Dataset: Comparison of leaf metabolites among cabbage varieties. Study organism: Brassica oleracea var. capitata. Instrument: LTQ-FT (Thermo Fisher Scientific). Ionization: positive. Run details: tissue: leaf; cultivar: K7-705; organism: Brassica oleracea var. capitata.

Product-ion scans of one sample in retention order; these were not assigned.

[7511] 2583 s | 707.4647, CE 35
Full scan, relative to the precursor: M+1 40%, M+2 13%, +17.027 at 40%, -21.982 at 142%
237.233 2
311.355 3
344.934 2
365.355 2
391.445 3
457.507 3
471.485 3
521.237 10
539.675 10
552.432 2
593.305 2
594.640 4
595.514 100
604.285 4
609.582 16
627.468 5
633.214 7
646.994 4

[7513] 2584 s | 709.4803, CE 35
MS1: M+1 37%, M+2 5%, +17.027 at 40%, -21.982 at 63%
597.439 100
611.407 5
691.332 3

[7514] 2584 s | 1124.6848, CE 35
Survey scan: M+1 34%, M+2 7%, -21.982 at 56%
863.440 3
994.574 7
995.625 7
1037.680 4
1038.638 4
1065.672 100
1066.635 95
1095.690 4
1096.742 4
1105.669 23
1106.663 26

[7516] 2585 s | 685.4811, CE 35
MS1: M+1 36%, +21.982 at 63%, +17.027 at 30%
309.143 7
317.306 14
329.890 12
334.787 17
365.249 19
376.259 20
394.150 25
429.410 43
433.017 32
472.986 67
569.396 21
573.508 15
587.545 100
591.555 35
597.489 29
605.534 53
625.516 45
627.077 11
635.428 23
666.725 21
667.378 11
669.097 5

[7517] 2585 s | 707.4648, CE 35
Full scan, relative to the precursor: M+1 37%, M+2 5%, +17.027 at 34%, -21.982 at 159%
521.461 3
539.365 3
595.465 100
613.457 5
689.474 2

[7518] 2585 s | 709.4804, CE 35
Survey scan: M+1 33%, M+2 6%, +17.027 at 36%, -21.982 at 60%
467.515 2
575.443 2
579.465 2
596.704 12
597.478 100
598.131 2
611.533 3
615.529 2
673.268 3
691.332 6

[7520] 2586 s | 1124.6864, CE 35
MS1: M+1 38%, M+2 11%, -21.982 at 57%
863.485 3
864.526 2
994.622 7
995.596 7
1037.771 4
1038.679 3
1065.679 94
1066.643 100
1095.760 3
1096.754 4
1105.654 22
1106.602 25

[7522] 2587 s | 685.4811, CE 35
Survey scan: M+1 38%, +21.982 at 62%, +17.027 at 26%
249.280 15
279.193 6
313.706 7
317.039 13
320.391 20
341.986 4
347.314 15
351.073 16
402.940 19
407.116 4
425.455 32
426.509 7
444.187 7
447.028 5
509.338 14
573.548 100
587.549 95
605.815 10
625.177 29
640.644 7
653.156 24
667.100 66

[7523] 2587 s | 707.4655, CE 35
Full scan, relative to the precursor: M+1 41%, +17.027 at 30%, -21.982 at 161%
317.312 2
521.330 4
559.513 2
577.576 3
595.539 100
609.871 2
613.051 2

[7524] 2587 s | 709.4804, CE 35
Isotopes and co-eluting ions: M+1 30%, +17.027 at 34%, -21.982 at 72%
579.524 3
597.432 100
611.516 3
691.276 3

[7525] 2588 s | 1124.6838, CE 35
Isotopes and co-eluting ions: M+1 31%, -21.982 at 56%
864.531 2
994.588 4
995.665 6
1037.789 2
1038.703 4
1065.647 51
1066.617 100
1096.648 4
1105.710 14
1106.643 24

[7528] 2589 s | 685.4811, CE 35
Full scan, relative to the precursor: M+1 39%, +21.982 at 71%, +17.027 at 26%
214.947 24
227.061 21
237.054 18
362.900 11
379.371 5
391.220 17
395.215 9
421.154 17
463.191 4
501.316 5
530.564 17
569.541 55
573.015 11
573.697 45
585.404 4
587.379 100
605.810 36
627.674 10
641.406 12
643.447 4
653.403 27
667.080 16

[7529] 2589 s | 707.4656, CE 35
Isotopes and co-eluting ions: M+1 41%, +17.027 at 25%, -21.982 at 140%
439.408 3
521.465 5
559.516 3
573.258 3
577.554 3
595.459 100
609.373 6
613.506 9
627.286 4
689.430 4
690.398 2

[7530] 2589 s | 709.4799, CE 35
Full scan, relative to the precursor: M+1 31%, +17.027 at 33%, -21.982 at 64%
597.553 100
611.312 2
691.599 3

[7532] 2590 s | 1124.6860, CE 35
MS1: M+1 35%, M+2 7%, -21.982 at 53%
994.558 4
995.625 7
1037.725 2
1038.641 4
1065.666 54
1066.606 100
1067.558 2
1095.644 2
1096.653 4
1105.622 12
1106.613 25

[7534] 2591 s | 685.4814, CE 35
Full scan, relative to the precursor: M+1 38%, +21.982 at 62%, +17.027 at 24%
279.293 10
287.345 7
317.191 5
340.867 16
397.081 16
446.449 23
528.996 18
573.427 97
587.482 100
611.294 24
615.647 28
627.174 28
641.443 16
657.399 100
667.376 47

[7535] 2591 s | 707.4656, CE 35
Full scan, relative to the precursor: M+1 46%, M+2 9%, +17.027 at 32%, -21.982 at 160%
301.261 2
317.351 2
485.491 3
559.658 2
573.454 3
595.519 100
609.321 3
613.528 3
635.310 2
671.086 4
689.555 2

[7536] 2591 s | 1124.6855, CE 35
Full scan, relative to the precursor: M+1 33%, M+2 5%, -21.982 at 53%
863.515 2
994.561 8
995.599 7
1037.631 3
1038.704 3
1065.707 100
1066.614 94
1067.554 3
1095.607 3
1096.651 4
1105.614 22
1106.617 23

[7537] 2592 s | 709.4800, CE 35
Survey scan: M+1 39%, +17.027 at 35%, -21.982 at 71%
452.840 2
597.421 100
611.525 6
691.664 3

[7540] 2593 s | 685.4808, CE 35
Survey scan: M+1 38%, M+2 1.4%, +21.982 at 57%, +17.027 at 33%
206.221 6
303.314 5
325.406 3
375.983 7
429.302 3
567.579 11
573.713 29
587.401 100
605.551 22
626.308 28
645.143 6
653.436 6

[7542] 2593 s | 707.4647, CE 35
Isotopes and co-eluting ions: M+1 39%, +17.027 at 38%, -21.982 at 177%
210.103 2
317.291 3
339.684 4
449.083 5
457.284 2
469.050 2
471.295 2
480.030 3
509.455 2
525.659 2
538.389 2
539.723 3
559.404 11
573.492 4
595.403 100
609.523 11
613.299 4
613.919 3
627.389 7
648.285 2
650.354 2
689.407 3

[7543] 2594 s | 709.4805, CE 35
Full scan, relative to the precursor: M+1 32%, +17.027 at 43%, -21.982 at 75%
596.326 4
597.473 100
611.452 3
691.350 5

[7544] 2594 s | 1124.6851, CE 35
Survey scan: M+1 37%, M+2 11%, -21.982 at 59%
863.516 2
994.542 8
995.601 7
1037.631 3
1038.638 4
1065.630 100
1066.594 95
1095.601 4
1096.686 3
1105.622 22
1106.632 25

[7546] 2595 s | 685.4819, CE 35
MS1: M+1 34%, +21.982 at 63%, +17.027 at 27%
215.139 13
221.205 3
261.315 5
290.687 5
317.369 31
334.179 13
342.335 5
347.152 3
373.438 10
389.267 5
405.372 19
473.380 6
499.087 11
514.456 3
555.940 19
569.570 5
572.333 3
573.445 100
587.635 72
605.667 29
625.601 13
626.517 24

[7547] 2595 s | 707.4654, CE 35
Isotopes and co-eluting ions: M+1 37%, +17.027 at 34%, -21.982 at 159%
293.318 3
352.272 3
365.306 5
381.263 2
393.286 3
395.445 5
429.122 3
447.122 7
456.106 3
461.665 2
469.124 8
485.379 8
499.685 4
505.534 4
509.302 4
521.480 5
536.206 2
539.305 6
541.549 3
557.210 5
567.554 4
573.564 5
595.490 100
609.248 7
613.737 4
628.246 3
675.278 3
679.094 3

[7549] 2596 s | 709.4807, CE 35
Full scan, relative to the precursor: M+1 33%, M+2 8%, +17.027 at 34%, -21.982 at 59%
579.450 2
597.477 100
611.606 4
691.448 2

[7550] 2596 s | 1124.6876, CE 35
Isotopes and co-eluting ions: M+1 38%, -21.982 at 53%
863.526 2
864.530 2
994.570 6
995.572 7
1037.652 3
1038.607 3
1065.619 78
1066.591 100
1095.485 3
1096.686 4
1105.658 16
1106.653 27

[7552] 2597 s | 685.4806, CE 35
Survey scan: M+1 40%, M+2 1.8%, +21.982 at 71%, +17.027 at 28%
309.057 3
317.396 37
330.258 6
346.829 9
391.113 10
408.498 24
415.414 14
429.500 9
471.121 6
473.163 8
487.560 18
540.969 7
569.282 8
573.342 55
587.452 100
605.666 9
609.297 14
614.511 5
617.351 6
626.628 6
627.582 11
643.411 21
657.408 11
667.610 11

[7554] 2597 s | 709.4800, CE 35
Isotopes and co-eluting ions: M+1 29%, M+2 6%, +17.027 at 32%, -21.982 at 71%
299.220 2
335.099 2
405.411 2
471.109 4
575.551 2
597.545 100
611.503 3
691.400 7

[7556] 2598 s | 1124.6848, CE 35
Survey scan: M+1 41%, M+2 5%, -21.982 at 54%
863.580 3
864.603 2
994.564 7
995.636 7
1037.654 4
1038.630 3
1065.670 99
1066.619 100
1095.645 4
1096.663 4
1105.702 22
1106.660 27

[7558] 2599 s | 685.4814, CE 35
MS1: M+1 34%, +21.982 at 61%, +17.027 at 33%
239.166 14
317.071 51
329.261 4
348.339 6
406.467 14
412.066 5
422.428 15
425.059 24
427.188 12
428.825 5
435.166 8
460.207 13
469.463 14
504.182 4
527.648 21
569.584 10
573.305 43
575.461 8
587.446 100
605.442 27
611.423 6
617.334 9
625.054 13
626.686 11
666.667 6
667.317 19

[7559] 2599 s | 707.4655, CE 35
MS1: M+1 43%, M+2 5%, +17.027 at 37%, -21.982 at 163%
407.318 3
539.447 3
595.535 100
609.470 11
613.718 2
627.414 5
689.347 7

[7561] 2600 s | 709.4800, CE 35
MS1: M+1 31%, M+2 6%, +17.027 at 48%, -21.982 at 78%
597.373 100
611.485 4
691.408 3

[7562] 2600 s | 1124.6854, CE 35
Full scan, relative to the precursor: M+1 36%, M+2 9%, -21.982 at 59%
864.644 2
899.505 2
994.624 3
995.613 7
1037.817 2
1038.635 4
1065.751 44
1066.659 100
1096.656 4
1105.799 10
1106.665 29

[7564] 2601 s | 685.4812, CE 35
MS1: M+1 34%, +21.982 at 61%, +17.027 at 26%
260.821 16
273.040 7
275.330 5
317.146 46
418.435 7
419.088 14
503.299 25
569.212 9
573.050 98
573.706 6
583.215 21
587.627 100
623.334 6
624.501 11
625.393 13
642.373 8
667.548 24

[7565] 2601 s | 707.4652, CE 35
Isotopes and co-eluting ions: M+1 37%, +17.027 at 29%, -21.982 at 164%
319.210 3
471.421 2
485.555 3
499.460 2
521.172 5
539.572 3
573.539 7
577.622 2
595.513 100
609.658 9
613.521 2
630.076 2
637.383 2
689.013 2

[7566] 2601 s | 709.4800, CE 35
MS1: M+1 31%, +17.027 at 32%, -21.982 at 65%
596.867 20
597.536 100
611.524 8
691.370 4

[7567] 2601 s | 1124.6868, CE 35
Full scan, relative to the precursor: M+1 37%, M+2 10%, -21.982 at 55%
863.482 3
994.609 8
995.611 7
1037.700 3
1038.652 4
1065.683 94
1066.618 100
1067.618 2
1095.651 4
1096.635 4
1105.662 21
1106.624 27

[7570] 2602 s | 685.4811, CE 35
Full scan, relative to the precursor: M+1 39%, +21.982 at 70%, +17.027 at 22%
207.056 3
275.131 10
293.121 3
299.277 3
313.339 15
317.382 7
391.310 9
459.436 6
471.072 13
473.129 16
475.721 12
499.309 13
563.467 15
573.430 100
583.416 12
586.806 10
587.439 56
605.419 20
621.427 6
626.730 15
629.258 9
642.149 14
652.045 4
653.534 15
654.381 4
667.305 3

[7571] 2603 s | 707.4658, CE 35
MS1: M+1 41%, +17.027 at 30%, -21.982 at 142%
325.107 2
437.330 5
469.456 2
509.253 3
521.356 4
539.565 2
553.566 2
559.529 6
577.642 5
595.491 100
609.566 7
613.622 11
627.643 2
689.370 2

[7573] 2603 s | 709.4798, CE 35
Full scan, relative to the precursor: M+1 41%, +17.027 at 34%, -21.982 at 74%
453.282 2
471.195 2
477.333 3
575.681 2
596.907 28
597.560 100
609.312 2
611.476 10
690.925 4
691.567 2

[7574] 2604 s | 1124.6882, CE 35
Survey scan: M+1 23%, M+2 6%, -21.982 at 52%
864.631 2
994.615 4
995.636 7
1037.655 2
1038.656 4
1065.647 64
1066.631 100
1095.678 2
1096.752 3
1105.671 13
1106.606 26

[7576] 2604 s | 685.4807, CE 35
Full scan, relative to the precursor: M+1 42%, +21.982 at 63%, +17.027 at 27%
279.139 5
333.213 5
341.117 4
357.203 17
363.224 8
379.438 16
385.241 8
393.271 4
403.350 11
414.301 6
425.250 8
428.171 4
429.137 4
451.209 7
461.361 6
499.687 11
549.822 8
553.660 16
573.543 65
580.385 6
587.437 100
610.430 3
625.103 16
625.799 4
626.915 24
640.683 7
654.494 26
667.428 6

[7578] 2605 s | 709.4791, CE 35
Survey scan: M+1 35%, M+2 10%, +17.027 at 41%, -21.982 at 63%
272.199 3
345.136 4
356.314 3
411.356 4
432.747 3
464.976 7
470.947 7
492.405 4
499.338 3
500.530 3
527.620 3
550.598 3
561.453 6
575.475 4
595.706 7
596.499 10
597.396 100
604.204 3
610.334 2
611.331 10
615.022 2
615.640 6
619.616 3
627.908 3
629.594 5
691.297 3

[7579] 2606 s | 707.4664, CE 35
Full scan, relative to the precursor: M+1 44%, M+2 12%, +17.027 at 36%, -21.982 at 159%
317.154 2
539.373 4
595.535 100
609.447 2
613.588 4
689.397 2

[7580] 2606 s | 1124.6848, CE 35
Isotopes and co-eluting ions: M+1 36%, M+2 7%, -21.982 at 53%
864.508 2
994.548 5
995.609 6
1037.587 3
1038.653 4
1065.651 61
1066.600 100
1095.604 2
1096.726 4
1105.549 13
1106.588 25

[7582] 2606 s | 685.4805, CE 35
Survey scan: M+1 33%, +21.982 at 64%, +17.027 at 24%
271.222 19
341.097 7
375.098 10
379.184 36
405.119 21
425.400 16
429.344 41
446.877 20
473.409 11
501.601 23
511.535 13
526.695 17
537.609 17
571.660 12
573.219 100
581.660 24
587.556 17
589.200 14
595.459 13
605.412 84
635.415 9
654.398 36
666.777 8
667.391 24
668.210 47

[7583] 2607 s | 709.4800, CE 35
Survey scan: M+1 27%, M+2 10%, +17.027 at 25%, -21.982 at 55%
449.038 2
453.238 4
561.368 2
575.293 5
579.499 5
595.471 3
597.481 100
691.183 4

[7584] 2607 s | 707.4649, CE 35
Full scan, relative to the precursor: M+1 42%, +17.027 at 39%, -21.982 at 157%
521.658 2
577.332 2
595.408 100
609.380 3
613.501 9

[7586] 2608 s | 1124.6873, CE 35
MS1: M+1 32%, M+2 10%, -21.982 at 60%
863.484 2
898.497 2
994.549 8
995.677 7
1037.657 3
1038.705 4
1065.647 100
1066.638 99
1095.612 4
1096.656 3
1105.698 22
1106.634 26

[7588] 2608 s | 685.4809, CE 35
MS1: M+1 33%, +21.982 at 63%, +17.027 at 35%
207.044 10
275.249 20
317.373 35
328.927 28
335.091 11
415.104 8
432.445 8
557.580 17
564.463 5
573.263 52
587.574 100
605.464 23
627.251 14
652.307 6
654.377 17
670.227 7
